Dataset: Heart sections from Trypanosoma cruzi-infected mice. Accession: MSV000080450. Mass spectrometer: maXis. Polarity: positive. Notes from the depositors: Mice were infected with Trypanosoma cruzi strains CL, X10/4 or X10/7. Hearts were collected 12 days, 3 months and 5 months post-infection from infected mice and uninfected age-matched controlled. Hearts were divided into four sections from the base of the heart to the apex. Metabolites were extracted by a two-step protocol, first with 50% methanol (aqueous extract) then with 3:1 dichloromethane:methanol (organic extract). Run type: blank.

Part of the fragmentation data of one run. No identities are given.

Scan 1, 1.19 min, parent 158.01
<pre>
97.01 <100>;
79.00 <64>;
90.95 <34>;
108.96 <29>;
114.97 <16>;
125.01 <15>;
146.96 <12>;
118.94 <11>;
97.97 <9>;
133.95 <9>;
101.04 <9>;
153.02 <9>;
95.09 <8>;
141.96 <8>;
149.01 <8>;
134.96 <8>;
82.95 <8>;
123.95 <8>;
133.98 <7>;
142.98 <7>;
92.95 <6>;
115.02 <6>;
136.95 <6>;
116.95 <5>;
104.66 <5>;
98.85 <4>
</pre>

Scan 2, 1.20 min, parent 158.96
<pre>
97.01 <100>;
90.95 <74>;
136.96 <37>;
131.97 <27>;
97.97 <26>;
125.00 <22>;
79.00 <21>;
113.97 <18>;
118.94 <18>;
113.99 <16>;
135.96 <13>;
114.98 <12>;
108.96 <11>;
78.34 <11>;
88.96 <11>;
128.95 <9>;
106.99 <9>;
126.97 <9>;
134.98 <9>;
76.93 <9>;
111.97 <8>;
74.96 <7>;
117.96 <7>;
74.93 <7>;
106.95 <7>;
107.95 <7>;
125.96 <7>;
130.97 <7>;
137.14 <6>;
143.01 <6>;
117.94 <6>;
92.59 <5>;
103.03 <5>;
153.96 <5>
</pre>

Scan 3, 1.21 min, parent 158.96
<pre>
90.95 <100>;
97.01 <65>;
79.00 <49>;
125.00 <47>;
97.97 <47>;
113.97 <42>;
136.95 <41>;
131.98 <37>;
118.94 <33>;
106.99 <30>;
115.98 <17>;
74.96 <14>;
108.96 <14>;
106.94 <14>;
83.94 <13>;
126.97 <12>;
153.96 <12>;
154.96 <12>;
89.94 <12>;
90.97 <12>;
117.95 <12>;
76.93 <11>;
112.11 <11>;
116.97 <11>;
74.92 <10>;
81.01 <10>;
84.95 <9>;
88.08 <9>;
105.07 <8>;
128.95 <8>;
129.98 <5>;
90.18 <5>;
97.06 <4>
</pre>

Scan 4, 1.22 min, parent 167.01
<pre>
84.96 <100>;
102.97 <12>;
126.97 <10>;
85.97 <7>;
162.01 <5>;
84.44 <5>;
143.99 <5>;
120.98 <5>;
143.46 <5>;
85.35 <4>;
86.95 <4>;
105.03 <4>;
114.97 <4>;
95.95 <4>;
139.98 <4>;
137.01 <3>;
126.92 <2>
</pre>

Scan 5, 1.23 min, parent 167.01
<pre>
84.96 <100>;
120.98 <24>;
102.97 <13>;
119.96 <7>;
144.00 <6>;
121.10 <5>;
148.98 <5>;
80.95 <4>;
108.95 <4>;
93.96 <4>;
139.00 <4>
</pre>

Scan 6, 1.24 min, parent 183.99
<pre>
97.97 <100>;
131.98 <93>;
113.97 <90>;
90.95 <56>;
136.96 <40>;
118.94 <35>;
115.98 <29>;
108.96 <25>;
116.97 <21>;
74.95 <17>;
159.97 <17>;
149.99 <14>;
126.97 <12>;
100.95 <11>;
154.97 <10>;
141.96 <8>;
98.97 <8>;
132.97 <6>;
160.97 <6>;
130.97 <5>;
101.95 <5>;
131.95 <5>;
133.99 <4>;
135.99 <4>;
90.90 <4>;
75.96 <4>;
114.96 <4>;
137.97 <4>;
102.95 <3>;
142.96 <3>;
84.95 <3>;
117.98 <3>;
126.92 <3>;
137.96 <3>;
148.96 <3>;
135.73 <3>
</pre>

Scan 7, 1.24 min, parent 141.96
<pre>
90.95 <100>;
97.97 <37>;
118.95 <36>;
131.98 <27>;
108.96 <23>;
113.96 <22>;
128.94 <17>;
136.95 <15>;
115.98 <12>;
83.09 <12>;
100.95 <11>;
129.96 <11>;
135.96 <11>;
117.97 <10>;
126.96 <9>;
109.96 <8>;
108.95 <8>;
98.95 <7>;
136.21 <4>
</pre>

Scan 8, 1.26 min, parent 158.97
<pre>
90.95 <100>;
97.01 <99>;
100.94 <53>;
97.97 <51>;
113.97 <47>;
118.95 <40>;
79.00 <39>;
108.96 <35>;
131.97 <28>;
116.98 <26>;
81.01 <22>;
106.99 <19>;
88.95 <14>;
134.96 <13>;
141.96 <12>;
153.96 <10>;
117.00 <10>;
136.95 <10>;
107.95 <10>;
133.98 <10>;
135.95 <9>;
74.96 <8>;
111.97 <8>;
98.90 <7>;
125.00 <6>;
154.97 <6>;
106.56 <6>;
107.18 <5>;
120.02 <5>;
104.98 <4>;
92.50 <4>
</pre>

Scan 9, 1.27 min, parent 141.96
<pre>
131.98 <100>;
90.95 <92>;
74.95 <56>;
97.97 <43>;
136.95 <28>;
118.95 <27>;
96.97 <19>;
108.96 <16>;
139.95 <15>;
113.97 <12>;
87.95 <12>;
120.88 <5>
</pre>

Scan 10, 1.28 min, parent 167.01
<pre>
84.96 <100>;
138.99 <16>;
102.97 <10>;
125.99 <6>;
136.95 <4>;
139.98 <4>;
120.98 <4>;
116.96 <3>
</pre>

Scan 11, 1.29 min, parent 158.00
<pre>
97.01 <100>;
79.00 <61>;
125.01 <33>;
90.95 <22>;
106.99 <19>;
146.96 <14>;
108.96 <10>;
129.98 <10>;
118.94 <10>;
136.95 <10>;
153.95 <10>;
128.06 <9>;
97.97 <9>;
115.94 <9>;
78.99 <9>;
108.00 <9>;
107.95 <8>;
134.99 <8>;
117.94 <8>;
134.96 <8>;
125.97 <7>;
92.95 <7>;
113.97 <7>;
88.95 <6>;
106.97 <6>;
131.97 <6>;
152.96 <6>;
158.16 <5>;
136.47 <3>
</pre>

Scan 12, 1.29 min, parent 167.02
<pre>
84.96 <100>;
120.98 <13>;
102.97 <10>;
114.97 <9>;
133.98 <7>;
138.99 <7>;
126.00 <6>;
148.99 <6>;
109.92 <6>;
149.04 <6>;
136.96 <5>;
157.17 <5>;
124.09 <4>;
144.00 <4>;
156.34 <3>
</pre>

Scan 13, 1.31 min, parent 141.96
<pre>
90.95 <100>;
131.98 <66>;
118.95 <43>;
115.98 <40>;
108.96 <37>;
113.97 <35>;
136.96 <31>;
97.97 <29>;
84.96 <28>;
74.95 <22>;
82.94 <19>;
116.97 <16>;
114.97 <15>;
105.93 <13>;
117.94 <13>;
118.91 <5>
</pre>

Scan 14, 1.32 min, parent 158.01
<pre>
97.01 <100>;
125.00 <50>;
90.95 <46>;
79.00 <26>;
113.97 <15>;
129.98 <15>;
131.98 <14>;
154.96 <11>;
134.48 <10>;
99.94 <9>;
117.05 <9>;
107.00 <9>;
74.96 <8>;
98.72 <8>;
99.02 <8>;
100.95 <8>;
102.03 <8>;
114.97 <8>;
152.97 <8>;
141.96 <7>;
91.95 <7>;
107.95 <7>;
88.99 <6>;
89.94 <6>;
126.05 <6>;
136.95 <6>;
108.82 <5>;
76.93 <4>;
97.06 <3>;
149.98 <3>
</pre>

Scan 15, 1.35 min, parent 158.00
<pre>
97.01 <100>;
79.00 <37>;
106.99 <30>;
108.96 <28>;
125.01 <26>;
90.95 <25>;
92.95 <19>;
107.95 <18>;
89.00 <12>;
81.02 <10>;
153.95 <10>;
88.98 <10>;
118.94 <9>;
89.94 <9>;
88.95 <8>;
119.95 <8>;
136.95 <8>;
111.97 <8>;
143.01 <7>;
115.01 <3>
</pre>

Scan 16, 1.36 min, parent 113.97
<pre>
90.95 <100>;
108.96 <33>;
100.95 <13>;
113.96 <8>
</pre>

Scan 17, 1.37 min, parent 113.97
<pre>
90.95 <100>;
108.96 <41>;
100.95 <13>;
113.97 <5>
</pre>

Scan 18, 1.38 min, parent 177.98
<pre>
91.06 <100>;
178.13 <39>;
90.95 <21>;
119.06 <16>;
97.01 <13>;
120.98 <12>;
128.93 <12>;
86.01 <12>;
99.01 <12>;
89.94 <10>;
146.98 <10>;
142.95 <10>;
142.99 <10>;
126.92 <8>;
154.94 <8>;
159.02 <8>;
161.89 <8>;
95.01 <8>;
117.95 <5>
</pre>

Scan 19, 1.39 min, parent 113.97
<pre>
90.95 <100>;
108.96 <71>;
100.94 <24>;
78.02 <12>;
113.97 <10>;
114.09 <9>;
99.95 <6>;
96.04 <3>
</pre>

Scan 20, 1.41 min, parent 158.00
<pre>
97.01 <100>;
79.00 <26>;
125.00 <16>;
90.95 <14>;
74.93 <12>;
129.98 <10>;
107.95 <9>;
88.99 <8>;
108.96 <8>;
126.97 <8>;
86.10 <7>;
113.97 <7>;
111.97 <6>;
135.95 <6>;
117.95 <6>;
100.08 <5>;
132.96 <5>;
153.96 <5>;
91.05 <5>;
95.98 <5>;
113.98 <4>;
151.96 <4>;
125.04 <4>;
128.95 <3>;
74.95 <3>
</pre>

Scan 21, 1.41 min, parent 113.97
<pre>
90.95 <100>;
108.96 <60>;
114.10 <19>;
113.96 <14>;
95.09 <12>;
107.97 <9>;
100.95 <8>;
90.92 <7>;
91.06 <7>;
91.15 <4>
</pre>

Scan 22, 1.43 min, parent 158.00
<pre>
97.01 <100>;
79.00 <45>;
90.95 <38>;
125.01 <25>;
131.98 <23>;
108.96 <23>;
106.99 <15>;
128.95 <15>;
129.98 <13>;
118.95 <11>;
158.01 <11>;
74.93 <11>;
97.97 <11>;
96.09 <10>;
154.49 <10>;
101.00 <9>;
88.99 <8>;
116.97 <7>;
81.05 <7>;
84.93 <7>;
81.01 <7>;
135.96 <6>;
115.02 <6>;
99.01 <3>
</pre>

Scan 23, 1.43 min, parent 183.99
<pre>
113.97 <100>;
97.97 <84>;
131.98 <66>;
90.95 <38>;
136.96 <34>;
74.95 <29>;
118.94 <25>;
115.98 <19>;
149.99 <13>;
108.96 <12>;
116.97 <8>;
141.96 <8>;
114.97 <8>;
126.97 <7>;
148.98 <6>;
154.97 <6>;
84.96 <5>;
137.95 <5>;
113.81 <4>;
159.97 <4>;
172.96 <4>;
92.97 <4>;
132.98 <4>;
131.94 <4>;
109.96 <3>;
128.93 <3>;
80.95 <3>;
118.86 <3>;
96.60 <3>;
90.90 <3>;
105.50 <3>;
117.98 <3>;
90.69 <3>;
91.95 <3>;
92.74 <3>;
120.97 <3>
</pre>

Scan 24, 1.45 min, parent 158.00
<pre>
97.01 <100>;
79.00 <58>;
153.00 <31>;
129.98 <21>;
106.99 <19>;
143.99 <18>;
125.00 <16>;
128.95 <14>;
101.00 <13>;
117.95 <13>;
105.05 <12>;
107.94 <12>;
99.01 <10>;
131.98 <10>;
90.95 <10>;
120.03 <9>;
125.96 <9>;
74.96 <8>;
136.96 <8>;
100.95 <8>;
113.98 <8>;
148.98 <8>;
127.94 <7>;
98.90 <7>;
74.93 <6>;
75.25 <3>
</pre>

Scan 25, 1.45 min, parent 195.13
<pre>
135.05 <100>;
107.05 <96>;
195.15 <19>;
134.01 <16>;
112.99 <16>;
136.93 <14>;
79.06 <14>;
125.02 <13>;
127.95 <13>;
165.03 <13>;
171.00 <12>;
82.98 <12>;
170.96 <12>;
105.05 <10>;
188.95 <9>;
172.95 <9>;
190.96 <5>
</pre>

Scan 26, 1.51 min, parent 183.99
<pre>
113.97 <100>;
131.98 <82>;
97.97 <60>;
115.98 <43>;
90.95 <41>;
118.94 <28>;
108.96 <27>;
136.96 <24>;
141.96 <24>;
74.95 <18>;
116.97 <13>;
154.97 <10>;
132.98 <10>;
84.95 <7>;
159.98 <7>;
98.98 <6>;
149.99 <5>;
84.96 <5>;
106.94 <4>;
113.94 <4>;
126.97 <4>;
155.96 <4>;
89.95 <4>;
110.96 <4>;
123.94 <4>;
154.99 <3>;
98.95 <3>;
92.97 <3>;
108.92 <3>;
120.95 <3>;
132.91 <3>;
138.96 <3>;
131.94 <3>;
166.97 <3>;
173.02 <3>;
137.95 <3>
</pre>

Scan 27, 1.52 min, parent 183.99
<pre>
97.97 <100>;
131.97 <93>;
113.96 <91>;
90.95 <70>;
136.95 <40>;
118.94 <25>;
108.96 <25>;
74.95 <19>;
141.96 <18>;
84.96 <17>;
115.98 <17>;
159.97 <13>;
116.98 <11>;
114.97 <8>;
98.97 <7>;
126.97 <7>;
149.99 <7>;
132.98 <6>;
173.00 <5>;
91.96 <4>;
138.97 <4>;
135.03 <4>;
143.96 <4>;
154.95 <4>;
74.98 <4>;
136.00 <4>;
111.33 <4>;
142.96 <3>;
126.93 <3>;
125.02 <3>;
132.95 <3>;
93.95 <3>;
101.94 <3>;
105.07 <3>;
114.06 <3>;
148.98 <3>
</pre>

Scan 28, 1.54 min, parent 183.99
<pre>
113.97 <100>;
97.97 <94>;
131.98 <85>;
90.95 <79>;
74.95 <29>;
136.96 <25>;
115.98 <21>;
118.95 <20>;
141.96 <19>;
108.96 <14>;
116.97 <10>;
154.97 <10>;
84.96 <9>;
100.95 <8>;
159.97 <8>;
84.95 <7>;
114.97 <6>;
117.98 <5>;
128.94 <4>;
161.97 <4>;
147.94 <4>;
74.93 <4>;
86.06 <4>;
79.43 <4>;
93.07 <4>;
116.06 <4>;
118.98 <4>;
96.41 <3>;
144.93 <3>;
149.98 <3>;
160.01 <3>;
85.95 <3>;
117.94 <3>;
126.97 <3>;
133.96 <3>;
157.00 <2>
</pre>

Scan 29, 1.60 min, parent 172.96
<pre>
90.90 <100>;
84.96 <72>;
149.94 <47>;
167.96 <46>;
99.00 <44>;
108.91 <39>;
122.02 <33>;
126.93 <30>;
104.43 <28>;
173.03 <23>;
102.97 <21>;
110.98 <16>;
104.01 <15>;
89.97 <11>;
120.91 <11>;
127.00 <11>;
145.99 <11>;
132.00 <11>;
148.98 <11>;
90.98 <7>;
108.89 <7>;
111.28 <7>;
120.96 <7>;
100.80 <7>;
159.13 <7>;
112.61 <4>;
88.91 <4>
</pre>

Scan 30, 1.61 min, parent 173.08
<pre>
90.91 <100>;
84.96 <73>;
122.02 <44>;
99.00 <40>;
108.92 <27>;
149.94 <23>;
126.92 <20>;
131.93 <16>;
144.94 <16>;
97.01 <11>;
117.02 <11>;
80.99 <11>;
108.96 <11>;
168.95 <11>;
102.98 <11>;
119.95 <10>;
173.08 <10>;
115.96 <10>;
150.02 <10>;
154.09 <9>;
173.01 <9>;
92.90 <8>;
85.95 <8>;
132.00 <8>;
154.93 <7>;
155.07 <6>;
146.93 <6>;
82.95 <5>;
118.91 <5>
</pre>
